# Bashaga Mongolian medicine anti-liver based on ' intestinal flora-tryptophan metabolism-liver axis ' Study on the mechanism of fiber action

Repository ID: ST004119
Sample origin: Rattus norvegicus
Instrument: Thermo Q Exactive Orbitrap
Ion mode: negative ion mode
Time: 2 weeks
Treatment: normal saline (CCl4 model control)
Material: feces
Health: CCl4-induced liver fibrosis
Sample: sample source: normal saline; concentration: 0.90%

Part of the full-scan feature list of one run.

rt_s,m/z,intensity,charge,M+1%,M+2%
148,239.0230,8.4e4,-,-,-
148,246.0618,8.0e4,-,-,-
148,809.2558,7.0e4,-,-,-
148,221.0664,7.0e4,-,-,-
148,286.1045,6.6e4,-,-,-
148,268.0502,6.5e4,-,-,-
148,330.1307,5.8e4,-,-,-
148,360.1415,5.7e4,-,-,-
148,248.0776,5.5e4,-,-,-
148,181.0169,5.3e4,-,-,-
148,289.1231,5.3e4,-,-,-
148,371.1203,5.2e4,-,-,-
148,263.0777,4.4e4,-,-,-
150,781.2253,4.2e5,1,39,-
150,307.0970,4.0e5,1,18,-
150,839.2307,3.6e5,-,-,-
150,321.0289,3.0e5,-,-,-
150,282.0845,2.9e5,-,-,-
150,307.0497,2.8e5,-,-,-
150,677.1778,2.7e5,-,-,-
150,204.0872,2.3e5,-,-,-
150,170.0450,2.0e5,-,-,-
150,254.0781,1.7e5,-,-,-
150,203.0556,1.6e5,-,-,-
150,223.0279,1.5e5,-,-,-
150,234.0981,1.5e5,-,-,-
150,274.1047,1.5e5,-,-,-
150,120.0443,1.5e5,-,-,-
150,222.9914,1.4e5,-,-,-
150,593.2309,1.2e5,-,-,-
150,210.0880,1.1e5,-,-,-
150,217.1190,1.1e5,-,-,-
150,284.1254,1.1e5,-,-,-
150,235.0280,1.0e5,-,-,-
150,305.0813,9.8e4,-,-,-
150,256.0941,8.8e4,-,-,-
150,290.0342,8.8e4,-,-,-
150,283.0498,8.5e4,-,-,-
150,365.0661,8.3e4,-,-,-
150,321.0759,8.0e4,-,-,-
